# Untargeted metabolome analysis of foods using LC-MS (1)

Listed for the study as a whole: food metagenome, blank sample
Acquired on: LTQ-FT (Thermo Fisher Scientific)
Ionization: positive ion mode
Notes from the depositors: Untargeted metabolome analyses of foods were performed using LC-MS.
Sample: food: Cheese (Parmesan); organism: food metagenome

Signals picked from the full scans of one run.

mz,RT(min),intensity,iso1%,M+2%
739.978,38.44,8.9e5,68,-
832.225,38.44,8.4e5,78,-
832.599,38.44,7.2e5,-,-
950.971,38.44,6.5e5,-,-
848.483,38.44,6.3e5,-,-
565.657,38.44,5.0e5,-,-
985.688,38.44,4.6e5,-,-
565.545,38.44,4.6e5,55,-
761.557,38.44,4.4e5,-,-
740.424,38.44,4.2e5,-,-
753.986,38.44,3.9e5,-,-
887.817,38.44,3.9e5,114,-
985.829,38.44,3.7e5,-,-
605.710,38.44,3.7e5,-,-
761.271,38.44,3.4e5,-,-
848.360,38.44,3.4e5,-,-
800.903,38.44,3.3e5,-,-
985.400,38.44,3.2e5,-,-
1065.580,38.44,3.1e5,-,-
754.098,38.44,2.8e5,-,-
888.485,38.44,2.7e5,-,-
726.698,38.47,1.4e6,10,-
848.149,38.47,1.2e6,-,-
847.648,38.47,9.1e5,242,-
636.363,38.47,8.6e5,-,-
635.987,38.47,6.4e5,67,-
727.415,38.47,5.1e5,67,-
985.544,38.47,4.3e5,-,-
887.982,38.47,4.1e5,107,-
565.433,38.47,4.1e5,64,-
690.503,38.47,4.1e5,-,-
1016.981,38.47,3.7e5,34,-
847.481,38.47,3.5e5,-,-
720.912,38.47,3.4e5,-,-
1029.303,38.47,3.2e5,-,-
900.764,38.47,3.0e5,58,-
862.727,38.47,2.9e5,-,-
605.528,38.47,2.9e5,-,-
555.235,38.47,2.7e5,-,-
901.016,38.47,2.7e5,-,-
1029.447,38.47,2.7e5,-,-
617.263,38.47,2.6e5,-,-
766.530,38.49,1.1e6,-,-
766.128,38.49,8.5e5,104,-
1017.178,38.49,7.4e5,-,-
1017.381,38.49,6.1e5,-,-
728.661,38.49,5.8e5,-,-
1017.581,38.49,5.6e5,-,-
571.022,38.49,4.7e5,-,-
647.698,38.49,4.5e5,-,-
878.138,38.49,3.8e5,-,-
1017.781,38.49,3.6e5,-,-
648.144,38.49,3.5e5,-,-
848.234,38.49,3.3e5,-,-
789.139,38.49,3.1e5,-,-
754.209,38.49,2.7e5,-,-
1094.040,38.52,1.4e6,-,-
571.099,38.52,1.1e6,-,-
231.113,38.52,1.0e6,-,-
851.142,38.52,9.4e5,217,-
696.935,38.52,7.7e5,-,-
619.023,38.52,6.2e5,-,-
697.026,38.52,5.9e5,-,-
957.285,38.52,5.3e5,-,-
675.298,38.52,4.5e5,-,-
832.755,38.52,4.3e5,-,-
832.099,38.52,4.2e5,-,-
530.664,38.52,3.5e5,-,-
851.920,38.52,3.4e5,-,-
987.536,38.52,3.4e5,132,-
605.893,38.52,2.8e5,-,-
678.788,38.52,2.7e5,-,-
790.429,38.52,2.6e5,-,-
696.845,38.55,1.3e6,-,-
851.587,38.55,1.2e6,-,-
696.663,38.55,8.6e5,-,-
582.631,38.55,7.1e5,88,-
766.730,38.55,6.7e5,-,-
958.288,38.55,5.4e5,-,-
1093.899,38.55,5.3e5,-,-
638.693,38.55,4.9e5,67,-
987.655,38.55,4.1e5,-,-
888.150,38.55,4.0e5,-,-
575.855,38.55,3.9e5,-,-
832.327,38.55,3.9e5,-,-
878.254,38.55,3.6e5,-,-
638.523,38.55,3.1e5,106,-
681.301,38.55,2.9e5,-,-
463.767,38.55,2.7e5,-,-
1094.754,38.58,1.4e6,-,-
571.176,38.58,1.1e6,-,-
675.208,38.58,1.0e6,-,-
571.408,38.58,7.8e5,-,-
1276.549,38.58,7.3e5,-,-
1094.898,38.58,7.2e5,-,-
728.536,38.58,6.6e5,-,-
570.945,38.58,6.0e5,-,-
1128.758,38.58,5.7e5,-,-
675.390,38.58,4.6e5,-,-
766.026,38.58,4.2e5,-,-
